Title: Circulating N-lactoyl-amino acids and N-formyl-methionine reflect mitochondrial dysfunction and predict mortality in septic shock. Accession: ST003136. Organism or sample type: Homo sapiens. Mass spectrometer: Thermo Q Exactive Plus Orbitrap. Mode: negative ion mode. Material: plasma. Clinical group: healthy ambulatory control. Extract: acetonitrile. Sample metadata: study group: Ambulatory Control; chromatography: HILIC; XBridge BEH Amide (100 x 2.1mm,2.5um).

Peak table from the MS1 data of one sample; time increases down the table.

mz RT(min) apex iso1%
314.906 4.05 1.0e5 -
259.018 4.05 8.9e4 -
171.078 4.05 3.8e4 -
160.040 4.05 3.6e4 -
487.113 4.07 7.1e5 21
87.045 4.07 5.7e5 -
131.035 4.07 5.5e5 -
147.030 4.07 5.0e5 -
277.015 4.07 3.1e5 -
238.055 4.07 3.1e5 -
235.045 4.07 2.7e5 -
204.080 4.07 2.4e5 -
288.060 4.07 1.7e5 -
503.087 4.07 1.6e5 -
303.011 4.07 1.6e5 -
121.944 4.07 1.6e5 -
315.096 4.07 1.5e5 -
269.979 4.07 1.5e5 -
283.030 4.07 1.4e5 -
279.012 4.07 1.3e5 -
231.077 4.07 1.2e5 -
148.991 4.07 9.0e4 -
288.986 4.09 6.8e5 -
280.084 4.09 5.5e5 -
273.986 4.09 4.9e5 -
285.086 4.09 4.6e5 18
119.947 4.09 4.6e5 -
270.975 4.09 4.2e5 -
400.098 4.09 4.1e5 -
356.070 4.09 4.0e5 -
274.003 4.09 3.6e5 -
367.151 4.09 3.5e5 -
277.074 4.09 3.1e5 -
117.034 4.09 2.1e5 -
334.043 4.09 1.9e5 -
250.073 4.09 1.9e5 -
318.106 4.09 1.8e5 -
247.063 4.09 1.7e5 -
402.124 4.09 1.6e5 -
272.989 4.09 1.4e5 -
331.033 4.09 1.3e5 -
343.044 4.09 1.3e5 -
138.037 4.09 1.0e5 -
136.041 4.09 8.4e4 -
74.024 4.11 7.7e5 -
118.031 4.11 7.1e5 -
93.039 4.11 7.0e5 -
171.027 4.11 6.0e5 -
71.014 4.11 5.9e5 -
115.021 4.11 5.3e5 -
425.147 4.11 5.3e5 -
221.012 4.11 4.9e5 -
359.081 4.11 4.8e5 -
130.051 4.11 3.3e5 -
427.161 4.11 2.8e5 -
149.993 4.11 2.5e5 -
287.990 4.11 2.1e5 -
195.066 4.11 2.1e5 -
88.569 4.11 2.0e5 -
390.144 4.11 2.0e5 -
89.484 4.11 2.0e5 -
196.048 4.11 1.9e5 -
272.098 4.11 1.8e5 -
279.088 4.11 1.4e5 -
335.116 4.11 1.3e5 -
151.990 4.11 1.1e5 -
328.140 4.13 4.6e5 -
91.555 4.13 3.1e5 -
222.030 4.13 3.0e5 -
246.075 4.13 2.6e5 -
291.000 4.13 2.3e5 -
114.936 4.13 1.8e5 -
114.024 4.13 1.7e5 -
146.983 4.13 1.6e5 -
262.986 4.13 1.4e5 -
424.151 4.13 1.3e5 -
209.067 4.13 1.1e5 -
133.031 4.13 8.1e4 -
220.022 4.13 7.6e4 -
205.078 4.15 6.5e5 -
218.064 4.15 5.2e5 -
217.080 4.15 5.1e5 -
196.082 4.15 4.9e5 -
202.068 4.15 4.8e5 -
214.077 4.15 2.8e5 -
215.054 4.15 2.8e5 -
267.108 4.15 2.1e5 -
229.069 4.15 1.6e5 -
72.009 4.15 1.4e5 -
176.002 4.15 1.3e5 -
245.064 4.15 1.3e5 -
144.045 4.15 1.1e5 -
367.089 4.15 6.6e4 -
185.043 4.17 5.2e5 -
307.068 4.17 9.7e4 -
256.236 4.17 9.0e4 -
207.087 4.17 8.3e4 -
152.884 4.19 4.8e4 -
146.966 4.20 2.0e5 -
132.027 4.20 1.6e5 -
99.020 4.20 1.3e5 -
337.159 4.20 1.1e5 -
127.040 4.20 5.3e4 -
196.020 4.20 5.3e4 -
139.051 4.20 3.7e4 -
156.912 4.20 3.5e4 -
208.935 4.22 4.5e5 -
92.065 4.22 4.3e5 -
133.051 4.22 3.7e5 -
221.006 4.22 2.4e5 -
294.156 4.22 1.8e5 -
99.009 4.22 1.8e5 -
196.008 4.22 1.4e5 -
336.657 4.22 1.4e5 -
192.998 4.22 1.1e5 -
103.075 4.22 9.2e4 -
135.027 4.22 6.2e4 -
171.103 4.22 5.6e4 -
214.997 4.22 5.6e4 -
145.051 4.22 5.5e4 -
137.024 4.22 4.8e4 -
140.913 4.22 4.6e4 -
211.009 4.22 4.5e4 -
74.033 4.22 3.9e4 -
85.005 4.24 7.4e5 -
194.906 4.24 3.7e5 -
158.082 4.24 3.5e5 -
170.080 4.24 2.7e5 -
116.072 4.24 2.3e5 -
283.164 4.24 2.1e5 -
252.083 4.24 1.8e5 -
98.967 4.24 1.6e5 -
115.921 4.24 1.1e5 -
223.097 4.24 1.0e5 -
74.962 4.24 9.8e4 -
306.049 4.24 8.7e4 -
186.077 4.24 8.6e4 -
242.101 4.24 7.9e4 -
245.111 4.24 7.8e4 -
226.075 4.24 7.6e4 -
229.048 4.24 7.5e4 -
214.019 4.24 7.4e4 -
228.065 4.24 7.1e4 -
167.932 4.24 7.1e4 -
195.906 4.24 7.1e4 -
162.839 4.24 6.5e4 -
160.842 4.24 6.3e4 -
129.282 4.24 6.2e4 -
209.934 4.24 5.3e4 -
214.070 4.24 5.0e4 -
134.047 4.24 4.1e4 -
419.229 4.24 3.7e4 -
123.020 4.24 3.6e4 -
180.042 4.24 3.3e4 -
233.078 4.26 2.8e5 -
296.074 4.26 1.1e5 -
136.863 4.26 7.3e4 -
250.982 4.26 7.0e4 -
166.984 4.26 6.8e4 -
242.985 4.26 4.7e4 -
122.036 4.26 4.1e4 -
213.078 4.26 3.2e4 -
158.962 4.26 3.2e4 -
91.051 4.28 7.3e5 -
541.265 4.28 2.3e5 -
143.046 4.28 2.0e5 -
103.015 4.28 1.9e5 -
119.045 4.28 1.4e5 -
157.050 4.28 5.0e4 -
102.038 4.28 4.3e4 -
187.019 4.28 3.8e4 -
151.041 4.28 2.7e4 -
153.031 4.30 3.7e5 -
301.021 4.30 3.1e5 -
265.044 4.30 3.0e5 -
306.058 4.30 1.5e5 -
253.108 4.30 1.0e5 -
220.063 4.30 8.8e4 -
217.053 4.30 6.2e4 -
99.958 4.30 5.5e4 -
180.926 4.30 3.2e4 -
279.039 4.30 2.9e4 -
325.066 4.32 1.2e5 -
220.976 4.32 1.0e5 -
328.040 4.32 9.6e4 -
303.018 4.32 8.4e4 -
244.060 4.32 5.7e4 -
327.024 4.32 5.2e4 -
347.047 4.32 5.1e4 -
407.069 4.32 4.7e4 -
383.024 4.32 4.7e4 -
261.125 4.32 4.2e4 -
97.005 4.34 2.8e5 -
175.018 4.34 2.2e5 -
427.086 4.34 1.7e5 -
449.068 4.34 1.2e5 -
242.972 4.34 1.1e5 -
384.080 4.34 8.1e4 -
322.978 4.34 7.6e4 -
567.318 4.34 4.6e4 -
300.930 4.34 4.2e4 -
404.981 4.34 3.9e4 -
106.986 4.34 3.5e4 -
389.022 4.36 5.5e5 10
240.975 4.36 3.9e5 -
139.026 4.36 3.7e5 -
184.013 4.36 3.0e5 -
96.021 4.36 2.6e5 -
265.019 4.36 2.2e5 -
204.998 4.36 2.1e5 -
367.039 4.36 2.0e5 -
95.025 4.36 1.2e5 -
254.080 4.36 1.1e5 -
446.980 4.36 1.1e5 -
347.022 4.36 9.1e4 -
595.026 4.36 9.1e4 -
267.994 4.36 8.9e4 -
471.024 4.36 8.2e4 -
268.991 4.36 6.5e4 -
298.933 4.36 6.5e4 -
186.987 4.36 5.7e4 -
344.959 4.36 5.7e4 -
122.000 4.36 5.5e4 -
287.001 4.36 5.2e4 -
304.016 4.36 4.7e4 -
404.995 4.36 4.5e4 -
243.995 4.36 4.1e4 -
426.962 4.36 3.8e4 -
191.108 4.36 3.7e4 -
350.993 4.36 3.2e4 -
222.013 4.36 3.0e4 -
244.946 4.36 3.0e4 -
219.951 4.36 2.5e4 -
146.046 4.39 3.2e5 -
98.949 4.39 1.5e5 -
112.999 4.39 8.3e4 -
300.952 4.39 8.1e4 31
369.004 4.39 7.1e4 -
118.041 4.39 6.5e4 -
429.025 4.39 5.6e4 -
308.983 4.39 5.5e4 -
100.946 4.39 4.8e4 -
226.980 4.39 4.4e4 -
90.992 4.39 3.7e4 -
390.986 4.39 3.7e4 -
161.992 4.39 3.5e4 -
118.005 4.39 3.3e4 -
613.360 4.39 3.0e4 -
154.051 4.39 2.6e4 -
451.007 4.39 2.6e4 -
244.094 4.39 2.6e4 -
325.999 4.39 2.3e4 -
216.088 4.41 1.3e5 -
138.023 4.41 1.2e5 -
415.198 4.41 1.1e5 -
269.140 4.41 5.2e4 -
238.911 4.41 3.3e4 -
154.062 4.41 3.3e4 -
219.078 4.43 2.2e5 -
131.084 4.43 1.8e5 -
225.113 4.43 1.2e5 -
125.900 4.43 5.6e4 -
224.934 4.43 5.4e4 -
155.108 4.43 4.0e4 -
228.064 4.43 4.0e4 -
188.939 4.43 3.0e4 -
235.073 4.43 2.9e4 -
178.062 4.43 2.5e4 -
120.020 4.43 2.3e4 -
166.994 4.43 2.3e4 -
212.090 4.45 5.2e5 11
188.046 4.45 2.2e5 -
170.080 4.45 2.0e5 -
283.164 4.45 1.2e5 -
252.083 4.45 1.2e5 -
222.937 4.45 1.1e5 -
220.029 4.45 7.6e4 -
294.094 4.45 6.3e4 -
233.026 4.45 5.2e4 -
304.940 4.45 5.1e4 -
215.065 4.45 5.1e4 -
226.075 4.45 3.1e4 -
195.075 4.45 3.1e4 -
158.912 4.45 3.0e4 -
223.098 4.45 2.8e4 -
209.934 4.45 2.4e4 -
181.037 4.47 2.4e5 -
204.971 4.47 1.9e5 -
146.082 4.47 1.2e5 -
286.974 4.47 8.9e4 -
227.129 4.47 5.1e4 -
320.971 4.47 4.5e4 -
280.979 4.47 4.3e4 -
302.948 4.47 3.5e4 -
204.913 4.47 3.2e4 -
196.983 4.47 3.0e4 -
174.041 4.47 2.6e4 -
344.932 4.47 2.4e4 -
101.981 4.47 2.4e4 -
162.960 4.47 2.3e4 -
181.010 4.49 5.3e5 -
116.972 4.49 4.7e5 -
152.996 4.49 2.7e5 -
118.970 4.49 1.4e5 -
328.984 4.49 1.4e5 -
156.965 4.49 8.5e4 -
220.945 4.49 8.1e4 -
345.016 4.49 6.4e4 -
242.065 4.49 5.4e4 -
238.968 4.49 5.3e4 -
351.177 4.49 4.0e4 -
262.929 4.49 3.1e4 -
143.991 4.49 3.1e4 -
386.943 4.49 2.8e4 -
278.987 4.49 2.3e4 -
260.023 4.51 4.2e5 11
124.002 4.51 2.9e5 -
189.035 4.51 2.6e5 -
282.005 4.51 2.0e5 -
211.082 4.51 1.5e5 -
220.083 4.51 8.0e4 -
189.067 4.51 6.9e4 -
200.043 4.51 6.5e4 -
282.156 4.51 5.4e4 -
255.035 4.51 4.1e4 -
233.057 4.51 3.7e4 -
368.977 4.51 3.6e4 -
144.067 4.53 7.2e5 -
130.051 4.53 7.1e5 -
283.078 4.53 3.3e5 8
93.046 4.53 2.3e5 -
300.112 4.53 1.8e5 -
157.037 4.53 7.2e4 -
304.044 4.53 5.7e4 -
252.089 4.53 5.1e4 -
141.011 4.53 4.4e4 -
249.079 4.53 4.1e4 -
176.056 4.53 3.5e4 -
215.129 4.53 2.9e4 -
114.031 4.53 2.8e4 -
138.017 4.55 4.7e5 -
198.038 4.55 3.8e5 -
287.069 4.55 3.7e5 -
173.994 4.55 3.7e5 -
142.051 4.55 2.9e5 -
220.021 4.55 2.9e5 -
206.002 4.55 2.5e5 -
255.060 4.55 2.4e5 -
337.126 4.55 1.8e5 -
233.021 4.55 1.7e5 -
201.013 4.55 1.6e5 -
175.991 4.55 1.3e5 -
100.041 4.55 1.1e5 -
176.036 4.55 1.1e5 -
114.936 4.55 1.0e5 -
173.026 4.55 9.0e4 -
302.024 4.55 8.1e4 -
279.089 4.55 7.1e4 -
232.026 4.55 7.0e4 -
156.028 4.55 5.2e4 -
178.010 4.55 4.7e4 -
117.032 4.55 4.6e4 -
141.021 4.55 4.3e4 -
155.046 4.55 3.7e4 -
193.035 4.55 3.5e4 -
155.033 4.55 3.4e4 -
213.032 4.55 2.7e4 -
187.061 4.55 2.3e4 -
150.040 4.57 3.8e5 -
230.047 4.57 3.3e5 -
258.075 4.57 3.2e5 -
145.014 4.57 3.1e5 -
188.036 4.57 2.5e5 -
319.077 4.57 2.3e5 -
239.093 4.57 1.2e5 -
260.072 4.57 1.1e5 -
207.999 4.57 9.7e4 -
270.040 4.57 7.9e4 -
120.997 4.57 6.8e4 -
365.120 4.57 5.3e4 -
312.050 4.57 5.1e4 -
140.035 4.57 3.7e4 -
394.053 4.57 3.3e4 -
324.006 4.57 3.2e4 -
176.994 4.57 3.1e4 -
142.999 4.57 2.3e4 -
126.020 4.59 6.4e5 5
102.020 4.59 4.6e5 -
222.098 4.59 1.9e5 -
223.020 4.59 1.8e5 -
82.030 4.59 1.1e5 -
305.023 4.59 1.0e5 -
322.009 4.59 8.0e4 -
172.062 4.59 7.0e4 -
340.125 4.59 6.4e4 -
271.155 4.59 5.8e4 -
410.988 4.59 5.1e4 -
194.046 4.59 4.4e4 -
372.097 4.59 4.4e4 -
371.149 4.59 4.1e4 -
